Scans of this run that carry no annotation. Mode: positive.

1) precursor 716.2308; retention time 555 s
355.061 | 100%; 237.062 | 77%; 359.019 | 52%; 299.049 | 43%; 429.081 | 33%;
356.061 | 33%; 284.996 | 29%; 371.093 | 21%; 357.058 | 20%; 223.045 | 19%

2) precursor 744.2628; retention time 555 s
380.308 | 100%; 359.018 | 86%; 299.052 | 81%; 149.021 | 62%; 167.033 | 46%;
355.056 | 45%; 415.033 | 37%; 225.025 | 37%; 301.051 | 36%; 429.081 | 35%

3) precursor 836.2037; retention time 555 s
355.061 | 100%; 474.999 | 61%; 299.050 | 53%; 489.052 | 48%; 415.031 | 44%;
563.075 | 43%; 418.988 | 42%; 223.046 | 39%; 239.078 | 39%; 356.062 | 39%

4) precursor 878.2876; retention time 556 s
541.119 | 100%; 542.118 | 48%; 467.097 | 39%; 433.069 | 39%; 543.118 | 38%;
359.047 | 34%; 355.059 | 16%; 468.099 | 15%; 434.071 | 13%; 615.138 | 13%

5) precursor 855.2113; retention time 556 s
855.211 | 100%; 355.061 | 27%; 357.059 | 21%; 356.061 | 20%; 299.049 | 12%;
371.093 | 10%; 359.020 | 9%; 373.090 | 9%; 223.046 | 8%; 372.093 | 7%

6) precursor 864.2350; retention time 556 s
861.207 | 100%; 355.060 | 56%; 862.205 | 42%; 860.207 | 39%; 563.072 | 35%;
371.091 | 26%; 864.232 | 25%; 299.052 | 23%; 474.998 | 20%; 223.047 | 18%

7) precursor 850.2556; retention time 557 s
355.061 | 100%; 371.093 | 38%; 356.062 | 35%; 359.019 | 30%; 299.049 | 30%;
429.083 | 26%; 223.046 | 20%; 357.059 | 20%; 284.996 | 15%; 372.094 | 15%

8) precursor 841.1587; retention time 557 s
841.159 | 100%; 355.061 | 1%; 357.058 | 1%; 223.045 | 1%; 356.060 | 1%;
491.049 | 1%; 299.049 | 1%; 476.996 | 1%; 476.001 | 1%; 565.071 | 1%

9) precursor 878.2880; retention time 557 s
541.119 | 100%; 542.121 | 43%; 467.098 | 38%; 543.118 | 32%; 359.048 | 30%;
433.070 | 29%; 355.061 | 23%; 468.098 | 13%; 544.118 | 12%; 434.071 | 12%

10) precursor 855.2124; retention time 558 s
855.212 | 100%; 355.061 | 27%; 357.059 | 21%; 356.061 | 20%; 299.050 | 10%;
359.020 | 9%; 373.090 | 8%; 371.093 | 8%; 223.046 | 7%; 372.094 | 7%

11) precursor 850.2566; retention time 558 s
355.061 | 100%; 371.093 | 38%; 356.061 | 36%; 299.050 | 30%; 359.020 | 29%;
429.083 | 25%; 223.046 | 20%; 357.059 | 20%; 284.997 | 15%; 372.093 | 15%

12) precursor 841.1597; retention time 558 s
841.159 | 100%; 355.059 | 1%; 356.061 | 1%; 491.050 | 1%; 357.059 | 1%;
476.997 | 1%; 149.020 | 1%; 417.026 | 1%; 420.991 | 1%; 223.044 | 1%

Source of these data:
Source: Rivulariaceae (cyanobacteria)
Acquired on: maXis
Method: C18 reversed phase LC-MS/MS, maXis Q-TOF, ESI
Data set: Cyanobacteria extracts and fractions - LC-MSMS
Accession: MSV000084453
